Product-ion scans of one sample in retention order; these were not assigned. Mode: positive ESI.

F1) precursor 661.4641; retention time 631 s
109.1022:8 138.0925:8 211.1010:7 335.2239:9 341.2890:7 385.2478:9 405.2235:13 467.3698:10 489.3553:19 490.3511:10 510.8227:8 518.8555:8 659.3576:13 661.4647:100

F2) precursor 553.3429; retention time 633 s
87.0481:12 113.1505:10 183.1404:10 264.2808:12 283.2823:10 477.2878:11 497.2766:100 498.2811:46 499.2785:11 523.3844:10 535.5761:10 550.6259:36 551.4163:10 551.6286:24

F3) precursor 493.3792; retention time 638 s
101.0690:17 123.1257:18 179.1807:23 255.0053:19 259.7953:20 364.7899:21 384.8891:18 405.3256:100 406.3359:23 426.7987:17 433.3253:33 434.3293:25 451.3297:31 491.4445:20

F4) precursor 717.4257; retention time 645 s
184.0751:38 252.2696:44 264.2706:100 265.2729:32 497.2775:21 506.4908:37 518.4918:25 669.4064:76 670.4048:43 687.4277:23 702.4025:95 703.4048:61 704.4065:19 717.4178:25

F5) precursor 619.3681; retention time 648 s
133.0633:39 176.9051:31 193.1129:36 248.9816:32 263.9127:34 283.2657:30 292.9829:33 395.2654:32 471.4779:39 477.9823:35 539.9990:51 570.4849:31 616.5804:59 619.3693:100

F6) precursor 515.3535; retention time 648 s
89.0645:9 122.0693:10 161.1349:8 193.1986:10 256.2671:14 266.2624:9 283.2657:8 342.2006:9 412.2762:8 466.3470:10 512.4180:13 513.4239:11 513.5268:9 515.3560:100

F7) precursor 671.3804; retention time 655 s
98.9837:8 99.0865:7 116.0852:9 175.1328:7 176.9976:8 311.2854:8 371.1695:8 396.1432:9 518.4350:10 616.5673:10 668.6235:8 669.4422:7 669.4797:10 671.3807:100

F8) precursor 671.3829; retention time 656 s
128.1453:13 132.1111:15 157.1229:15 185.1500:15 200.9728:14 203.1344:16 208.8947:15 283.2590:12 408.2539:14 498.9868:14 647.4458:12 668.4780:12 669.4534:27 671.3818:100

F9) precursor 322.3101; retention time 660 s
96.9238:13 97.0534:18 110.0636:9 111.0648:9 124.0826:9 126.0901:9 166.1209:9 217.8724:9 222.1831:7 251.2261:9 279.1920:8 311.0864:7 319.8386:8 322.3114:100

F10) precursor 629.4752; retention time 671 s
87.0464:13 107.0916:13 110.0784:21 157.1257:11 181.1528:12 198.1231:13 249.1891:13 269.2455:14 303.9621:11 313.2787:29 349.1714:13 397.1573:15 585.4084:12 629.4738:100

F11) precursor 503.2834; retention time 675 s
178.0836:13 205.0769:11 216.9200:11 277.1533:11 342.2007:10 399.2346:20 400.2368:10 428.2992:12 457.2686:30 473.1499:10 487.4604:12 500.5226:10 501.3658:16 503.2803:100

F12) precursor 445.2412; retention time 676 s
107.9695:11 119.0985:14 124.0871:17 258.1033:12 341.1935:12 384.2811:12 387.2405:11 399.2386:18 400.2424:12 415.8762:15 443.1335:12 443.3365:19 443.4085:14 445.2402:100

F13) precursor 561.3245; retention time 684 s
176.0891:11 190.9644:12 208.8891:11 264.8954:12 282.2817:11 310.3083:13 320.2122:12 438.5124:10 469.3139:13 515.3263:38 544.5966:10 559.3777:62 559.5150:100 561.3246:57

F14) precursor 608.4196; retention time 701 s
75.0572:3 109.1023:2 139.0403:2 167.0909:3 206.8942:2 328.3376:2 437.2186:2 459.4103:2 517.0735:2 543.8265:2 568.3456:2 588.8864:2 605.4547:2 608.4207:100

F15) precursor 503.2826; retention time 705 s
110.0846:16 176.0654:13 266.9994:14 276.1781:11 354.2291:12 357.2029:19 399.2355:29 433.2006:11 439.4746:14 443.3712:12 457.2721:42 458.2860:34 459.2658:11 503.2782:100

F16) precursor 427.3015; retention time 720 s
95.0873:14 158.9621:17 164.9872:16 180.9947:16 189.0299:16 197.9717:16 200.9841:15 214.9803:22 287.1330:14 365.2648:13 389.2890:14 424.6825:16 425.1783:13 427.2991:100

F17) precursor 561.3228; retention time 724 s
176.0812:11 191.0330:12 307.1653:14 437.0192:12 514.4237:13 515.3193:24 516.3217:12 517.3223:12 518.9965:11 525.4286:15 559.3073:12 559.3777:45 559.5125:56 561.3234:100

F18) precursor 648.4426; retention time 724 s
87.0539:35 186.1251:100 200.1312:42 224.2830:33 226.9553:39 233.1703:36 302.2175:37 371.2384:47 411.2920:46 501.0360:35 576.5306:39 577.4999:57 640.9325:35 646.4299:42

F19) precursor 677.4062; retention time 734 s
115.0766:11 206.9001:13 213.0061:11 216.9260:10 234.1478:12 270.9768:14 312.0799:11 327.2617:11 388.2507:13 497.2920:11 575.2907:10 631.3919:12 634.9733:11 677.4089:100

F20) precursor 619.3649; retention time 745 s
125.9987:11 171.1207:11 252.8767:16 267.1938:11 331.9675:13 404.0755:14 511.2590:12 512.9999:13 564.4663:10 573.3609:11 602.2753:12 617.4982:10 617.5870:12 619.3665:100

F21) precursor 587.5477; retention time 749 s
134.9987:19 163.1142:19 176.0706:23 189.1693:21 204.0733:22 268.2935:18 272.1034:17 315.2163:17 331.3340:23 360.2598:17 531.4971:18 545.3528:23 554.0587:19 587.5482:100

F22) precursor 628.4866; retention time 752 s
184.8959:7 231.1369:6 264.2810:6 346.9903:6 371.6675:6 382.3703:6 393.8598:5 410.3613:6 539.4641:6 560.3510:6 560.4993:100 561.5034:45 562.5068:14 578.5227:6

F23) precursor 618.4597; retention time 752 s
137.1435:13 184.8824:17 285.1894:18 309.8433:15 461.1760:15 540.0552:14 560.5003:100 561.5023:73 573.3497:13 574.3658:15 615.4510:14 615.5719:31 616.5894:17 616.6785:13

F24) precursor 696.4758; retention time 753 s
145.0839:12 200.1227:15 268.9027:12 299.3113:11 311.2900:12 385.2872:12 438.9037:12 526.2720:11 538.5964:11 560.4997:100 561.5024:71 639.5042:11 648.4630:12 693.6265:11

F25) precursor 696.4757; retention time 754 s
120.9718:7 181.0487:9 243.2785:8 311.2970:14 341.1947:7 457.3177:6 547.7429:7 560.5015:100 561.5026:42 562.5010:12 654.2684:7 666.2974:7 689.4568:9 693.4802:7

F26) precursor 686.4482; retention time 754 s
89.0610:12 157.1258:10 261.1661:12 336.3579:9 461.2839:9 503.8444:10 560.4230:10 560.5029:100 560.5524:14 561.5037:36 562.5143:25 570.6669:11 684.5904:10 686.4438:15

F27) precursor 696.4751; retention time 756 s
185.1530:7 253.0698:12 310.3509:7 311.2978:8 327.3371:6 344.2372:7 428.8260:7 512.5275:6 560.4988:100 561.5072:61 562.5366:9 632.5660:7 693.4695:7 694.4614:7

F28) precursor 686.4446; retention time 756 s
148.9304:10 212.9973:10 226.9554:14 250.1279:13 347.0422:10 541.4651:10 560.5001:100 561.5004:62 562.5078:29 621.3076:12 629.3504:10 652.9100:13 666.5831:12 684.5419:12

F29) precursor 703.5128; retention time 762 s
112.8528:11 135.0036:11 184.0750:93 186.0793:11 194.9463:12 226.1120:14 238.9079:12 250.9684:12 275.2707:11 389.2976:14 592.3899:15 669.9247:11 701.4133:11 703.5131:100

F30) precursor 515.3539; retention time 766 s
124.1160:16 133.0818:10 137.0622:12 257.2916:11 283.2656:22 283.3095:13 302.8159:12 346.8832:10 387.4326:11 409.7780:11 469.3137:10 512.5098:11 513.3408:14 515.3544:100

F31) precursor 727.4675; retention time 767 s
99.0827:5 109.1003:4 203.1329:7 215.1502:5 229.1438:5 560.5021:4 588.3275:5 662.5711:5 666.4765:5 685.1354:6 685.4372:100 686.4360:59 687.4424:16 725.5530:7

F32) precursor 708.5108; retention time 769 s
107.9759:9 184.0767:16 495.2672:51 496.2681:15 551.3275:88 552.3374:21 553.3311:11 591.4924:9 592.4968:9 607.3914:100 608.3945:42 663.4530:65 664.4532:36 665.4595:15

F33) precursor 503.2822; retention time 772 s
155.0371:24 163.1474:18 217.1194:17 318.9937:14 341.1923:15 395.2936:16 399.2414:15 415.2244:15 437.2275:17 448.3158:20 457.2799:45 501.1879:20 501.3707:14 503.2835:100

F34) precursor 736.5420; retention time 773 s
120.9693:59 164.0090:100 184.0732:99 351.7535:65 489.3275:62 551.4189:55 575.4907:51 575.5813:60 597.4846:75 607.3793:56 663.4526:68 664.4601:48 690.4420:92 733.4681:47

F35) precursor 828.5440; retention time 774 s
50.0112:6 124.0883:11 126.0746:6 165.1146:14 166.0993:100 167.0982:12 172.2199:6 264.2749:12 602.9782:6 631.6154:9 685.4399:11 760.4737:8 761.4853:6 825.7393:6

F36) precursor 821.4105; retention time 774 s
155.1582:11 156.1403:14 157.1354:11 158.1937:10 159.1001:9 164.1567:11 233.1753:9 480.8080:13 533.3227:9 685.4348:100 686.4361:61 687.4506:15 742.5620:11 818.0630:11

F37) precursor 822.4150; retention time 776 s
90.9770:11 118.0986:12 155.1559:13 158.1270:13 164.1492:11 313.2011:10 511.3134:10 523.3943:11 553.4136:13 685.4340:100 686.4417:64 687.4525:17 687.5935:12 820.6525:10

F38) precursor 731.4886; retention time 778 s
203.1317:3 516.1160:3 660.5909:4 674.4534:3 677.2492:3 685.4376:11 686.4387:100 686.5791:3 687.4428:94 688.4458:42 689.4570:5 692.4127:3 724.3502:3 729.5812:3

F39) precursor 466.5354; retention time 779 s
86.1067:14 132.1111:10 135.0045:9 164.9318:13 184.0724:8 205.2277:9 230.2492:7 242.2867:17 242.8426:12 301.0712:6 332.6704:8 376.1801:6 431.4395:7 466.5349:100

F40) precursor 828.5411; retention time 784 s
82.9488:9 83.0593:11 124.0870:23 146.9838:14 165.1139:20 166.0991:100 166.1626:10 167.0992:14 184.0741:11 263.2348:10 264.2679:9 264.2905:9 630.6154:18 686.4617:9

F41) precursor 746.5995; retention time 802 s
104.1090:14 184.0182:14 184.0742:100 185.0776:15 308.3051:18 313.2742:14 340.3346:11 356.8790:12 446.7838:14 456.6911:12 604.6134:12 606.5591:15 628.6363:12 642.7444:13

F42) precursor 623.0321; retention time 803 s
184.9957:34 242.1844:30 277.8550:32 413.6897:36 420.2206:29 455.9837:53 457.9751:27 471.2056:28 475.9900:48 477.9881:66 488.6983:28 540.0044:74 541.0151:28 623.0323:100

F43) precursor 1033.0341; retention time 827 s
115.0380:26 295.0482:8 526.5186:9 532.0284:7 815.9542:7 823.6378:9 871.7095:6 872.2084:6 894.8200:7 905.7228:6 909.2498:6 943.9904:100 944.9901:40 945.9877:8

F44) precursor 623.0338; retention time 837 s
208.9636:15 288.9310:26 304.9570:16 329.9748:16 332.9641:15 393.9703:22 415.9761:19 457.9782:28 477.9888:29 540.0044:73 541.0031:15 558.0121:26 602.0392:14 623.0297:100

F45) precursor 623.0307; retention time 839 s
270.9796:21 292.9283:27 393.9660:27 410.4012:31 413.9785:21 415.9706:20 455.9862:25 457.9785:27 477.9894:52 540.0037:100 541.0126:35 558.0153:29 602.0944:24 623.0317:79

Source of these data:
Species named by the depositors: Homo sapiens
MS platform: maXis
Preparation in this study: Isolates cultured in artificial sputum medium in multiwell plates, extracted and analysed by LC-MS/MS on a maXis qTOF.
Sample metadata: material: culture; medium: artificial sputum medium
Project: CF Strains ASM Media
Repository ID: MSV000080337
